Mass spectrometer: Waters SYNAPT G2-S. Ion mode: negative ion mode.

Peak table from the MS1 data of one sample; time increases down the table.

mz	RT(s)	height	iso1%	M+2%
537.001	219	9.4e2	-	-
701.104	219	9.0e2	-	-
678.991	219	8.6e2	-	-
469.014	219	6.6e2	-	-
497.013	219	6.2e2	-	-
355.021	219	6.1e2	-	-
672.975	219	5.7e2	-	-
604.989	219	5.1e2	-	-
740.961	219	4.9e2	-	-
423.009	219	4.2e2	-	-
746.978	219	4.2e2	-	-
187.109	223	2.0e3	-	-
335.134	223	6.2e2	-	-
237.979	227	1.4e3	-	-
169.992	227	1.1e3	-	-
126.002	227	8.4e2	-	-
373.953	227	7.6e2	-	-
244.885	227	6.1e2	-	-
441.941	227	5.8e2	-	-
304.061	228	1.2e3	-	-
309.094	228	1.1e3	-	-
582.190	228	1.1e3	-	-
326.043	228	9.5e2	-	-
254.917	229	5.2e2	-	-
168.989	230	4.9e2	-	-
244.888	230	4.2e2	-	-
230.068	231	4.1e2	-	-
281.111	233	2.1e3	15	-
349.099	233	9.2e2	-	-
259.130	233	9.0e2	-	-
128.035	233	4.7e2	-	-
415.230	235	4.3e3	18	-
515.056	235	2.4e3	21	-
407.202	235	1.1e3	-	-
505.200	235	8.7e2	-	-
278.107	235	7.6e2	-	-
437.212	235	6.1e2	-	-
475.188	235	5.8e2	-	-
385.219	235	5.8e2	-	-
573.184	235	4.6e2	-	-
212.002	236	8.7e2	-	-
559.020	236	8.3e2	-	-
537.038	236	7.7e2	-	-
220.065	237	1.2e3	-	-
195.913	237	4.5e2	-	-
309.113	237	4.5e2	-	-
466.229	240	4.3e2	-	-
158.082	241	3.8e3	-	-
340.002	241	3.0e3	-	-
265.998	241	2.2e3	-	-
407.988	241	1.9e3	14	-
226.069	241	1.9e3	-	-
475.976	241	1.6e3	7	-
617.133	241	1.3e3	-	-
333.986	241	1.1e3	-	-
543.963	241	9.8e2	-	-
690.187	241	9.5e2	-	-
206.043	241	7.5e2	-	-
469.958	241	6.8e2	-	-
362.045	241	4.8e2	-	-
401.972	242	1.2e3	17	-
437.086	242	1.1e3	-	-
261.986	242	6.5e2	-	-
537.945	242	6.4e2	-	-
611.951	242	6.0e2	-	-
455.093	242	5.8e2	-	-
288.039	242	5.6e2	-	-
605.932	242	5.3e2	-	-
363.115	242	4.2e2	-	-
221.093	245	1.3e3	-	-
295.127	245	9.6e2	-	-
102.957	246	5.4e2	-	-
289.079	246	4.7e2	-	-
308.098	247	5.2e2	-	-
260.150	247	5.1e2	-	-
466.855	248	5.0e2	-	-
254.916	249	6.6e2	-	-
512.851	249	4.5e2	-	-
426.922	249	4.4e2	-	-
368.168	250	7.4e2	-	-
408.089	252	3.3e3	14	-
430.071	252	1.6e3	-	-
227.140	252	1.4e3	-	-
304.060	252	8.4e2	-	-
326.042	252	7.4e2	-	-
498.058	252	5.0e2	-	-
433.111	252	4.8e2	-	-
188.093	253	2.6e3	-	-
178.051	253	8.1e2	-	-
582.879	253	7.8e2	-	-
306.918	253	7.7e2	-	-
134.047	255	2.9e3	-	-
342.087	255	8.4e2	-	-
239.902	255	4.9e2	-	-
296.082	256	1.4e3	-	-
219.027	256	6.9e2	-	-
241.009	256	5.9e2	-	-
308.996	256	5.1e2	-	-
335.134	256	4.7e2	-	-
222.080	256	4.2e2	-	-
654.847	258	4.2e2	-	-
766.369	259	1.0e3	-	-
233.057	259	6.0e2	-	-
447.225	259	5.0e2	-	-
660.236	259	4.8e2	-	-
444.866	261	4.1e2	-	-
336.072	262	4.3e2	-	-
452.996	266	4.4e2	-	-
181.048	267	4.0e3	-	-
249.035	267	1.5e3	-	-
159.066	267	1.2e3	-	-
317.022	267	1.0e3	-	-
243.018	267	7.2e2	-	-
385.009	267	6.4e2	-	-
97.066	267	4.2e2	-	-
213.038	268	1.1e3	-	-
368.974	268	6.9e2	-	-
356.080	269	1.3e3	26	-
300.987	269	1.0e3	-	-
233.057	269	6.5e2	-	-
233.000	269	5.5e2	-	-
524.887	269	5.2e2	-	-
436.962	270	5.2e2	-	-
168.989	271	1.7e3	-	-
592.873	273	5.1e2	-	-
131.062	273	4.0e2	-	-
201.041	274	4.4e2	-	-
596.843	274	4.1e2	-	-
178.933	275	6.4e2	-	-
423.136	275	5.4e2	-	-
401.155	277	4.0e2	-	-
254.925	278	5.1e2	-	-
518.868	279	1.1e3	-	-
121.029	279	7.0e2	-	-
164.927	279	4.9e2	-	-
319.139	280	1.8e3	-	-
520.908	280	1.7e3	-	-
387.126	280	4.7e2	-	-
292.986	280	4.0e2	-	-
514.891	281	1.1e3	-	-
394.161	282	1.6e3	-	-
443.166	282	4.9e2	-	-
900.438	283	5.0e2	-	-
392.884	283	4.8e2	-	-
427.172	284	8.4e2	-	-
382.894	284	7.1e2	-	-
244.887	284	4.7e2	-	-
360.912	285	7.4e2	-	-
654.842	285	6.5e2	-	-
272.882	285	4.6e2	-	-
255.088	286	2.3e3	-	-
375.130	286	1.6e3	27	-
158.082	288	1.2e3	-	-
192.067	288	7.9e2	-	-
260.053	288	7.5e2	-	-
226.070	288	6.4e2	-	-
330.914	288	4.0e2	-	-
447.065	289	1.7e3	17	-
586.854	290	8.2e2	-	-
495.207	292	5.6e2	-	-
379.212	292	4.3e2	-	-
242.104	294	7.4e2	-	-
212.093	294	7.3e2	-	-
656.882	294	5.1e2	-	-
310.090	294	4.6e2	-	-
456.152	295	8.0e2	-	-
249.964	295	5.8e2	-	-
534.844	296	4.7e2	-	-
172.098	297	7.5e2	-	-
254.917	297	5.4e2	-	-
348.086	300	3.0e3	-	-
370.068	300	1.2e3	-	-
483.095	300	8.7e2	-	-
392.049	300	8.6e2	-	-
436.171	300	5.0e2	-	-
458.152	300	5.0e2	-	-
232.926	300	4.4e2	-	-
240.930	300	4.3e2	-	-
460.039	300	4.1e2	-	-
588.895	301	1.4e3	-	-
466.128	301	7.3e2	-	-
366.928	301	5.2e2	-	-
580.839	301	4.8e2	-	-
168.989	302	2.0e3	-	-
261.126	302	8.3e2	-	-
298.942	302	7.9e2	-	-
261.124	303	1.1e3	-	-
456.897	303	6.6e2	-	-
476.074	304	1.1e3	-	-
329.112	305	4.9e2	-	-
650.865	307	5.4e2	-	-
345.107	307	4.5e2	-	-
435.140	308	4.6e2	-	-
172.098	310	1.5e3	-	-
304.913	310	1.1e3	-	-
192.066	310	7.0e2	-	-
743.402	311	2.9e3	44	-
130.087	311	8.4e2	-	-
765.382	311	8.0e2	23	-
240.085	311	6.3e2	-	-
472.179	312	2.5e3	27	-
293.062	312	4.8e2	-	-
426.172	312	4.7e2	-	-
242.943	313	3.3e3	-	-
207.012	313	2.0e3	11	-
102.957	313	6.3e2	-	-
215.092	314	4.6e2	-	-
376.141	314	4.2e2	-	-
208.960	314	4.1e2	-	-
378.917	315	2.3e3	-	-
238.931	315	7.7e2	-	-
269.102	316	4.2e2	-	-
201.114	316	4.2e2	-	-
440.887	316	4.2e2	-	-
466.854	316	4.0e2	-	-
446.904	318	1.4e3	-	-
292.925	318	6.4e2	-	-
314.907	318	4.7e2	-	-
184.098	318	4.0e2	-	-
284.078	319	1.1e3	-	-
172.958	319	6.0e2	-	-
450.881	320	1.3e3	15	-
208.062	320	8.4e2	-	-
211.018	323	2.4e3	15	-
172.098	323	7.9e2	-	-
240.084	323	7.1e2	-	-
381.214	323	5.6e2	-	-
131.061	323	5.4e2	-	-
232.924	325	6.4e2	-	-
164.927	325	5.0e2	-	-
157.087	326	6.0e2	-	-
338.085	326	4.2e2	-	-
270.096	327	3.0e3	-	-
338.081	327	6.8e2	-	-
158.119	327	5.5e2	-	-
434.915	327	4.9e2	-	-
474.056	327	4.6e2	-	-
430.838	327	4.1e2	-	-
359.124	328	4.1e3	19	-
364.179	328	2.9e3	24	-
403.088	328	1.9e3	18	-
381.105	328	1.7e3	-	-
315.134	328	1.1e3	-	-
406.069	328	5.7e2	-	-
392.885	329	5.6e2	-	-
263.051	331	2.6e3	-	-
111.082	331	1.3e3	-	-
399.025	331	1.2e3	-	-
257.034	331	1.1e3	-	-
331.037	331	1.0e3	-	-
467.012	331	4.9e2	-	-
325.021	331	4.7e2	-	-
206.082	332	1.2e3	-	-
180.973	334	2.8e3	-	-
310.930	335	1.9e3	-	-
284.079	335	1.2e3	-	-
74.025	335	9.2e2	-	-
241.073	335	4.5e2	-	-
444.866	335	4.4e2	-	-
240.085	336	2.8e3	12	-
381.227	336	9.7e2	-	-
302.056	336	8.6e2	-	-
444.046	336	6.9e2	-	-
308.071	336	4.4e2	-	-
205.044	337	4.9e2	-	-
449.215	337	4.2e2	-	-
397.859	337	3.9e2	-	-
283.116	338	6.3e2	-	-
778.369	338	4.6e2	-	-
130.966	339	2.6e3	-	-
212.092	339	6.0e2	-	-
452.921	340	2.1e3	-	-
345.107	340	6.5e2	-	-
218.982	340	4.4e2	-	-
357.110	341	7.8e2	-	-
199.007	342	9.0e2	-	-
524.885	342	5.3e2	-	-
391.207	342	4.2e2	-	-
304.080	343	1.4e3	28	-
320.117	343	7.8e2	-	-
317.951	343	4.8e2	-	-
333.006	344	1.1e3	-	-
269.045	344	7.0e2	-	-
407.144	344	4.9e2	-	-
354.987	344	4.2e2	-	-
349.150	346	1.1e3	-	-
371.133	346	8.1e2	-	-
528.258	346	4.5e2	44	-
512.852	346	4.0e2	-	-
363.069	347	5.8e2	-	-
295.082	348	8.9e2	-	-
146.961	349	1.4e3	-	-
204.067	349	1.2e3	-	-
330.880	349	6.3e2	-	-
272.054	349	4.4e2	-	-
208.962	349	4.0e2	-	-
384.934	350	2.8e3	-	-
269.060	350	8.1e2	-	-
290.948	350	4.2e2	-	-
325.125	351	8.5e2	-	-
175.960	351	4.7e2	-	-
534.841	351	4.4e2	-	-
256.119	352	2.1e3	-	-
348.148	352	1.2e3	-	-
436.121	352	7.2e2	-	-
319.063	353	4.3e2	-	-
179.028	354	1.2e3	-	-
260.933	354	6.8e2	-	-
262.929	354	6.2e2	-	-
640.807	355	7.1e2	68	-
137.025	355	5.6e2	-	-
226.109	356	3.3e3	10	-
388.995	356	2.6e3	-	-
379.212	356	2.4e3	23	-
324.106	356	1.9e3	-	-
390.993	356	1.4e3	24	-
224.938	356	9.9e2	-	-
239.090	356	8.2e2	-	-
447.199	356	8.0e2	-	-
420.121	358	4.4e2	-	-
357.004	358	4.1e2	-	-
508.220	359	6.7e2	-	-
165.979	359	5.1e2	-	-
387.201	361	3.1e3	20	-
164.036	361	1.1e3	-	-
455.189	361	1.0e3	-	-
131.062	361	4.9e2	-	-
514.297	362	1.3e3	-	-
359.020	362	5.2e2	-	-
162.893	362	4.5e2	-	-
424.153	363	6.8e2	-	-
568.254	364	1.1e3	-	-
251.091	364	1.1e3	-	-
243.089	364	7.3e2	-	-
199.098	365	6.2e2	-	-
349.202	365	5.7e2	-	-
582.879	365	5.2e2	-	-
144.046	366	2.0e3	-	-
417.119	366	2.0e3	-	-
439.099	366	8.7e2	-	-
582.273	366	5.0e2	-	-
290.104	367	1.9e3	-	-
204.067	367	6.2e2	-	-
399.057	368	1.0e3	-	-
323.048	370	9.9e2	-	-
676.333	370	9.8e2	35	-
315.098	370	9.2e2	-	-
351.218	370	6.4e2	-	-
367.049	370	4.2e2	-	-
1088.018	370	4.1e2	89	-
546.986	372	5.7e2	-	-
414.213	372	4.1e2	-	-
303.137	372	4.0e2	-	-
121.030	373	1.8e3	-	-
189.017	373	1.7e3	-	-
260.093	373	1.6e3	-	-
250.988	373	1.1e3	-	-
482.199	373	9.7e2	-	-
389.030	373	9.4e2	-	-
358.089	373	8.9e2	-	-
324.992	373	8.8e2	-	-
241.087	373	7.9e2	-	-
411.012	373	5.8e2	-	-
479.000	373	4.8e2	-	-
685.327	373	4.6e2	-	-
381.106	374	3.7e3	-	-
403.088	374	3.3e3	-	-
315.134	374	2.0e3	-	-
349.002	374	1.2e3	18	-
317.115	374	4.9e2	-	-
598.265	375	2.1e3	41	-
351.054	375	2.1e3	23	-
525.268	375	1.2e3	-	-
390.065	375	1.2e3	-	-
343.139	375	1.1e3	-	-
163.062	375	7.5e2	-	-
666.249	375	5.3e2	-	-
255.114	376	9.1e2	-	-
354.155	376	7.3e2	-	-
385.187	376	6.2e2	-	-
332.153	376	5.0e2	-	-
251.049	377	2.6e3	-	-
399.057	377	2.0e3	-	-
338.160	377	1.5e3	-	-
313.119	377	8.1e2	-	-
528.263	377	7.1e2	-	-
208.073	378	1.3e3	-	-
433.207	378	7.2e2	-	-
125.098	379	3.0e3	-	-
345.053	379	2.9e3	-	-
271.050	379	2.2e3	-	-
413.041	379	2.0e3	-	-
269.045	379	9.9e2	-	-
339.039	379	9.4e2	-	-
481.028	379	8.6e2	-	-
475.011	379	8.3e2	-	-
231.124	379	7.7e2	-	-
549.016	379	6.7e2	-	-
378.154	379	6.5e2	-	-
407.024	379	4.1e2	-	-
